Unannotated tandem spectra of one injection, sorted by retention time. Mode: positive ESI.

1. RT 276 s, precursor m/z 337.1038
99.981  66; 140.065  100; 193.005  90; 219.034  90; 228.897  61; 238.269  76; 293.137  61; 296.154  76; 311.150  81; 315.167  61; 319.184  73; 320.166  63; 329.163  100; 333.063  61

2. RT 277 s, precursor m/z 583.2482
133.085  5; 177.109  4; 210.113  6; 225.097  10; 227.110  4; 238.104  5; 239.111  6; 269.126  7; 273.128  6; 297.120  59; 298.112  6; 299.141  9; 430.168  4; 583.248  100

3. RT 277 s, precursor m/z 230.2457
134.111  8; 139.062  6; 144.096  9; 157.131  8; 161.085  6; 167.021  6; 204.993  7; 212.235  8; 223.009  6; 230.245  100

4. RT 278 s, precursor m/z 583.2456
89.058  4; 102.065  2; 133.086  4; 142.934  3; 177.109  4; 210.114  3; 211.083  2; 253.133  3; 297.119  32; 298.122  4; 299.137  3; 449.186  3; 451.215  2; 583.247  100

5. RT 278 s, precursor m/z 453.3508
129.100  14; 140.064  14; 147.077  11; 215.179  14; 231.170  15; 266.183  12; 355.264  11; 381.317  16; 382.296  12; 399.321  100; 400.321  24; 410.335  12; 417.325  31; 418.331  12

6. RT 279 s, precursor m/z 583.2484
199.019  2; 212.111  2; 229.028  2; 231.790  2; 251.113  2; 269.126  7; 297.119  32; 298.124  12; 299.140  3; 309.175  2; 330.159  2; 495.200  3; 499.197  3; 583.246  100

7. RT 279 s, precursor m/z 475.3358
85.038  6; 143.105  6; 147.115  8; 167.003  7; 204.874  7; 228.121  7; 252.060  6; 337.183  7; 383.320  12; 402.247  7; 445.951  8; 472.328  11; 473.275  10; 475.333  100

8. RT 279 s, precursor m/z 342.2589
81.068  7; 85.025  11; 86.027  7; 95.013  7; 226.161  7; 240.231  62; 255.164  13; 269.132  9; 283.191  16; 284.196  12; 285.190  8; 304.923  12; 320.134  7; 342.260  100

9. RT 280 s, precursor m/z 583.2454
177.103  2; 185.131  2; 210.109  3; 221.140  3; 225.101  2; 238.105  3; 249.114  3; 269.118  2; 297.119  29; 298.120  11; 299.125  6; 465.218  3; 495.194  3; 583.248  100

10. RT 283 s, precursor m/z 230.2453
113.954  6; 133.096  6; 174.096  7; 189.921  5; 200.130  7; 209.962  9; 212.224  6; 213.137  8; 230.247  100

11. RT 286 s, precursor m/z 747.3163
129.050  4; 188.084  5; 206.929  6; 241.130  6; 242.138  4; 299.138  100; 300.138  27; 301.137  9; 461.183  45; 462.187  31; 585.260  19; 586.215  5; 586.273  13; 614.921  6

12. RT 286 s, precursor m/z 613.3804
141.017  21; 167.205  12; 267.085  13; 365.313  43; 383.324  100; 384.330  49; 401.342  18; 413.231  48; 431.248  14; 493.171  16; 511.195  36; 529.201  18; 559.364  13; 577.366  17

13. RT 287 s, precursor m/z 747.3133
225.101  3; 226.108  6; 239.119  4; 271.138  5; 299.136  100; 300.141  22; 301.145  5; 402.224  4; 461.184  61; 462.186  18; 585.262  12; 586.255  5; 651.748  4; 747.322  4

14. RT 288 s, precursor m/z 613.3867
127.111  8; 135.114  10; 141.016  16; 159.027  10; 201.163  8; 365.316  21; 366.323  8; 383.326  100; 384.329  37; 401.335  14; 402.342  12; 511.201  10; 559.357  9; 577.370  14

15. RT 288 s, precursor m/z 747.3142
211.117  5; 225.101  4; 241.125  6; 255.118  4; 287.134  5; 297.115  4; 299.137  100; 300.138  31; 301.169  4; 461.190  35; 462.190  14; 501.089  4; 585.219  5; 585.263  6

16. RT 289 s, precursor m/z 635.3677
99.991  7; 135.862  7; 172.946  9; 255.207  9; 256.966  8; 335.672  7; 414.194  8; 416.333  7; 459.340  44; 478.340  7; 580.895  8; 586.069  9; 602.906  9; 635.364  100

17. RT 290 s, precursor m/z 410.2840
85.026  84; 181.007  63; 186.109  80; 189.158  78; 220.916  57; 254.196  59; 258.081  57; 262.099  65; 263.234  71; 272.048  63; 299.127  59; 318.305  100; 387.086  61; 408.221  59

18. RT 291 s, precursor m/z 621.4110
243.939  10; 245.935  16; 246.915  8; 269.934  9; 289.942  10; 290.924  8; 331.948  11; 351.955  11; 393.966  10; 475.986  13; 477.983  13; 540.003  20; 558.012  9; 621.410  100

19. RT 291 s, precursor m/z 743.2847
212.133  9; 241.129  14; 257.144  9; 266.108  10; 269.137  10; 299.137  100; 300.142  24; 377.138  11; 457.156  20; 461.188  9; 481.392  10; 493.238  12; 728.471  10; 743.281  32

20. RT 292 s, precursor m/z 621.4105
245.933  9; 246.920  7; 247.929  9; 267.939  9; 274.929  8; 287.946  8; 290.921  8; 311.945  7; 331.949  9; 393.967  10; 477.983  13; 540.001  30; 558.006  12; 621.411  100

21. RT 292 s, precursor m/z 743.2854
195.084  7; 227.121  6; 241.136  10; 269.133  8; 281.122  12; 299.099  9; 299.138  100; 300.092  6; 300.143  7; 301.115  7; 427.147  7; 457.155  56; 461.182  23; 585.246  6

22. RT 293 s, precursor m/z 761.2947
212.122  7; 271.145  7; 281.137  6; 285.120  7; 297.121  13; 299.137  100; 457.157  8; 475.165  80; 476.164  15; 477.172  6; 576.747  8; 583.238  8; 584.253  7; 759.276  8

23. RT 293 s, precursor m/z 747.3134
225.104  4; 226.106  3; 227.119  3; 271.141  5; 299.136  100; 300.137  21; 301.140  2; 457.149  2; 458.159  4; 461.183  28; 462.187  6; 585.264  6; 586.269  4; 744.276  3

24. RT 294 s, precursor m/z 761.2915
225.098  8; 241.130  10; 284.123  6; 299.136  100; 300.138  23; 301.149  5; 452.217  5; 457.151  6; 475.087  5; 475.165  71; 476.171  24; 583.261  6; 759.286  10; 761.298  11

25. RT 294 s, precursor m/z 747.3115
239.114  4; 240.123  4; 241.129  5; 253.131  4; 299.097  3; 299.135  100; 300.138  15; 458.149  4; 461.184  37; 462.193  11; 463.197  5; 585.248  7; 586.270  8; 747.307  8

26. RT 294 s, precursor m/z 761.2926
227.120  5; 241.128  15; 297.118  15; 299.136  97; 300.139  29; 301.145  6; 475.101  6; 475.163  100; 476.172  29; 476.666  5; 583.247  13; 586.255  5; 759.276  6; 761.295  17

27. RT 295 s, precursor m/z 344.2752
85.027  19; 107.084  3; 144.100  4; 158.081  3; 163.070  8; 173.106  3; 240.227  5; 285.204  13; 315.906  4; 320.025  3; 325.248  5; 333.208  3; 335.383  3; 344.275  100

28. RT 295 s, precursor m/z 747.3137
225.101  7; 241.130  16; 242.137  5; 271.142  7; 279.114  4; 297.117  4; 299.135  100; 300.135  15; 457.154  5; 461.137  4; 461.185  42; 462.189  15; 463.191  5; 585.264  12

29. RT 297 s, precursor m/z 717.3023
271.142  5; 284.113  4; 297.120  3; 299.136  100; 300.138  28; 415.159  4; 431.121  3; 431.180  25; 432.175  4; 506.145  5; 511.101  3; 585.256  10; 586.262  5; 717.297  4

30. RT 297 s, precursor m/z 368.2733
81.068  13; 85.031  25; 85.105  10; 110.065  8; 119.084  19; 121.099  15; 123.038  9; 126.028  14; 144.098  13; 318.061  9; 331.178  8; 344.824  10; 355.036  9; 368.276  100

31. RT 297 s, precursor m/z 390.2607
85.027  62; 91.052  17; 143.106  17; 147.115  19; 201.033  16; 209.074  17; 298.253  17; 317.897  17; 348.013  27; 355.254  31; 357.907  17; 386.111  17; 388.298  26; 390.257  100

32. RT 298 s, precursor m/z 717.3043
183.088  2; 197.103  3; 240.118  3; 271.138  4; 299.135  100; 300.136  19; 301.141  3; 431.175  27; 432.177  5; 585.258  15; 586.280  5; 717.299  4

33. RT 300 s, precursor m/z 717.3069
197.108  3; 225.099  6; 241.131  6; 271.141  3; 299.138  100; 300.141  16; 301.154  5; 335.065  3; 431.179  32; 432.182  7; 585.261  25; 586.271  11; 696.371  3; 717.297  4

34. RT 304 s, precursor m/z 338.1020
85.032  19; 105.031  21; 133.038  19; 176.095  14; 184.088  16; 237.813  16; 242.146  16; 276.932  19; 308.886  15; 309.007  16; 314.040  22; 318.167  15; 334.700  25; 338.101  100

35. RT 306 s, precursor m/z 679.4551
138.915  6; 248.076  6; 253.203  6; 361.098  6; 386.141  6; 431.256  6; 443.939  8; 510.395  7; 516.301  7; 538.522  11; 539.522  7; 599.009  6; 664.771  8; 679.454  100

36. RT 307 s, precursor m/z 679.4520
298.172  4; 364.707  2; 368.193  3; 466.019  3; 491.597  4; 501.672  3; 529.796  3; 566.314  2; 621.425  3; 627.911  4; 639.272  2; 669.365  3; 672.324  2; 679.454  100

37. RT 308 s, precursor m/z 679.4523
140.066  1; 214.967  1; 265.171  1; 269.112  2; 310.215  1; 312.023  2; 361.094  2; 365.233  1; 400.985  1; 450.135  2; 619.400  1; 635.020  1; 638.031  2; 679.452  100

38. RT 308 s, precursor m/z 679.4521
124.078  2; 158.902  2; 166.087  2; 242.200  2; 344.828  2; 347.942  2; 355.104  2; 405.380  2; 485.052  2; 538.491  2; 540.104  2; 600.814  2; 676.504  3; 679.451  100

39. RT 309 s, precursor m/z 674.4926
117.091  79; 177.001  33; 202.158  42; 255.153  35; 299.139  42; 312.770  40; 337.206  39; 499.325  37; 610.974  35; 651.099  40; 657.474  37; 671.679  43; 672.299  42; 674.493  100

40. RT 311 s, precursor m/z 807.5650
357.231  3; 357.276  34; 358.278  6; 413.237  3; 415.276  100; 416.279  33; 417.284  5; 431.239  8; 433.286  38; 434.291  8; 449.250  17; 468.260  3; 805.517  4; 807.569  8

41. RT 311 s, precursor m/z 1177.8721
181.120  3; 189.164  3; 275.202  3; 339.270  6; 357.276  100; 358.280  23; 359.284  3; 375.284  6; 376.287  5; 783.278  4; 785.504  5; 785.584  30; 786.588  18; 787.597  6

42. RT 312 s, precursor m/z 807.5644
115.051  4; 357.273  23; 358.279  7; 415.277  100; 416.278  22; 417.287  5; 431.240  9; 433.291  47; 434.285  11; 449.250  12; 450.261  4; 451.265  4; 805.534  7; 807.556  8

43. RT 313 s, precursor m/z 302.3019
143.087  8; 154.001  7; 163.009  6; 180.099  6; 200.083  6; 227.195  7; 230.113  7; 234.063  6; 249.106  6; 252.146  6; 260.981  5; 278.888  5; 287.201  8; 302.301  100

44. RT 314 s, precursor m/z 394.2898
85.027  38; 95.082  7; 135.081  7; 155.004  7; 164.986  6; 225.137  7; 231.163  6; 314.077  6; 333.061  9; 337.136  7; 342.255  7; 388.236  7; 392.277  89; 394.290  100

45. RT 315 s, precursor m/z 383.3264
105.068  15; 109.100  14; 127.111  25; 145.103  13; 149.131  15; 161.129  22; 215.174  15; 227.180  13; 255.204  11; 273.213  16; 287.215  14; 365.307  16; 381.250  15; 383.329  100

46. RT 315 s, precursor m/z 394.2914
79.051  18; 85.028  31; 95.084  12; 119.049  11; 132.009  15; 158.051  12; 282.224  13; 283.886  11; 289.209  12; 329.661  13; 337.200  14; 368.443  11; 392.273  100; 394.294  95

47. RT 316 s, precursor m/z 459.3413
111.027  8; 165.098  21; 191.105  8; 205.116  7; 207.111  12; 230.135  7; 252.259  7; 288.902  7; 299.129  9; 299.250  7; 305.160  11; 384.328  7; 440.235  7; 459.345  100

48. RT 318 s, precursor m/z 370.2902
81.070  11; 85.028  58; 124.080  6; 132.009  13; 157.956  9; 161.136  15; 191.177  7; 268.261  25; 274.904  8; 279.062  6; 355.154  7; 368.181  11; 368.266  7; 370.293  100

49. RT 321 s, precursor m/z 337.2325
119.068  2; 157.046  2; 246.081  2; 293.042  3; 296.156  3; 297.159  2; 311.186  3; 317.119  3; 318.088  3; 329.174  2; 335.150  3; 335.183  2; 335.219  4; 337.230  100

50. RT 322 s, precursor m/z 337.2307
148.090  3; 199.084  5; 219.089  3; 223.120  4; 243.164  3; 274.196  4; 289.126  4; 296.140  3; 315.021  4; 318.057  4; 319.198  5; 319.745  4; 330.910  5; 337.231  100

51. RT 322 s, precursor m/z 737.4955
98.993  7; 136.882  8; 151.033  7; 188.978  7; 212.990  9; 359.130  12; 363.124  8; 560.694  7; 563.311  11; 583.182  10; 602.030  9; 656.378  7; 695.462  8; 737.497  100

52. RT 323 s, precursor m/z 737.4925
138.057  11; 175.125  5; 280.118  7; 290.159  5; 397.424  5; 419.047  5; 425.253  5; 468.136  5; 616.800  5; 646.699  9; 687.389  8; 689.013  9; 704.998  6; 737.491  100

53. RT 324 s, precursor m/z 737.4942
118.979  2; 141.010  1; 184.064  2; 210.123  2; 321.119  2; 422.420  2; 424.793  2; 434.233  2; 437.085  2; 525.250  2; 632.737  2; 640.273  2; 689.021  2; 737.491  100

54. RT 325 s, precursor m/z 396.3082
85.025  26; 86.032  5; 95.090  4; 119.085  12; 147.115  5; 189.160  6; 213.080  5; 217.175  5; 238.158  5; 326.975  4; 343.142  5; 357.196  6; 394.287  29; 396.306  100

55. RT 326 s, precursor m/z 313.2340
85.027  21; 103.047  8; 149.058  39; 163.151  10; 171.032  8; 220.029  8; 231.211  7; 237.109  9; 249.217  8; 251.118  7; 252.186  8; 274.111  8; 303.037  8; 313.234  100

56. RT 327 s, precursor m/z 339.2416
151.074  4; 175.059  5; 191.000  5; 212.125  4; 212.145  5; 235.931  4; 274.693  5; 277.018  4; 288.141  5; 293.098  4; 333.176  7; 337.102  100; 337.168  7; 339.245  34

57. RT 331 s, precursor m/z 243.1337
88.040  8; 105.002  5; 109.098  6; 144.992  6; 162.071  11; 179.954  5; 183.000  6; 185.035  4; 192.074  6; 197.968  9; 223.088  7; 226.145  4; 230.137  4; 243.135  100

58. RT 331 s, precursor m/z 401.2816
116.993  6; 133.059  10; 144.099  6; 169.036  6; 179.015  7; 186.864  7; 190.077  7; 220.742  7; 307.943  6; 335.854  6; 356.316  6; 383.327  33; 399.314  8; 401.282  100

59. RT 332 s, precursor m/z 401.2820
84.019  9; 133.057  13; 145.101  7; 189.160  8; 202.012  8; 229.144  7; 230.958  7; 231.169  7; 247.012  7; 264.957  7; 398.152  8; 399.294  9; 399.331  15; 401.283  100

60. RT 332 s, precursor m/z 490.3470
85.027  18; 162.121  9; 243.059  7; 322.100  7; 356.210  7; 361.095  7; 377.118  9; 419.169  8; 441.738  7; 453.968  7; 487.282  13; 487.324  7; 488.268  9; 490.345  100

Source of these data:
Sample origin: Homo sapiens
Instrument: impact
This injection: material: feces; extract: ethanol-water (9:1); method: C18 reverse phase, ESI positive, Maxis Impact HD; time: day 2; clinical group: healthy
Title: Malawi Legume Study
